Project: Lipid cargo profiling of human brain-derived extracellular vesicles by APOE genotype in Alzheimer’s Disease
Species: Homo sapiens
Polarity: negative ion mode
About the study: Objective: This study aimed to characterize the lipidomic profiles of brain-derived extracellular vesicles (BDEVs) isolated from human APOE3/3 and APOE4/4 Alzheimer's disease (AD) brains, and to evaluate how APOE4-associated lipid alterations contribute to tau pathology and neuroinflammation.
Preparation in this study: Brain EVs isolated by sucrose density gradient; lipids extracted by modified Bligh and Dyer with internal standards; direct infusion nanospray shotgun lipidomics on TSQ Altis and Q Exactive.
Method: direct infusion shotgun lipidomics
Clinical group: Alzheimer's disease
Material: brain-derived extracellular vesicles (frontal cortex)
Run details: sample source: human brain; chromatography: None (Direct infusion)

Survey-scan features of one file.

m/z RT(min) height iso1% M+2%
790.539 2.32 1.2e5 - -
801.550 2.34 1.7e5 - -
576.955 2.35 1.2e5 - -
586.499 2.36 3.2e5 - -
846.643 2.36 1.7e5 - -
821.569 2.36 1.4e5 52 22
876.672 2.36 1.1e5 - -
659.949 2.37 1.6e5 42 -
806.549 2.37 1.5e5 33 -
747.500 2.37 1.4e5 - -
626.952 2.37 1.3e5 - -
846.662 2.37 1.3e5 - -
842.936 2.40 1.2e5 - -
807.538 2.40 9.5e4 - -
592.951 2.54 2.0e5 - -
709.946 2.60 1.6e5 - -
973.787 2.60 1.2e5 - -
824.576 2.73 1.1e5 - -
844.646 2.89 5.0e5 - -
824.547 2.89 3.4e5 54 20
832.552 2.89 2.2e5 55 -
866.594 2.89 2.0e5 49 24
823.585 2.89 1.8e5 - -
599.502 2.89 1.6e5 - -
630.542 2.89 1.4e5 42 -
846.642 2.89 1.4e5 - -
931.522 2.89 1.2e5 58 -
580.327 2.89 1.1e5 - -
659.552 2.89 9.9e4 - -
558.334 2.89 9.6e4 - -
788.547 2.90 6.0e6 48 11
671.269 2.90 4.3e6 36 -
885.552 2.90 2.2e6 52 -
888.626 2.90 2.0e6 54 -
834.531 2.90 1.9e6 75 -
786.531 2.90 1.3e6 46 -
906.637 2.90 9.4e5 49 13
904.621 2.90 7.1e5 57 -
902.642 2.90 5.9e5 55 -
816.579 2.90 5.8e5 49 -
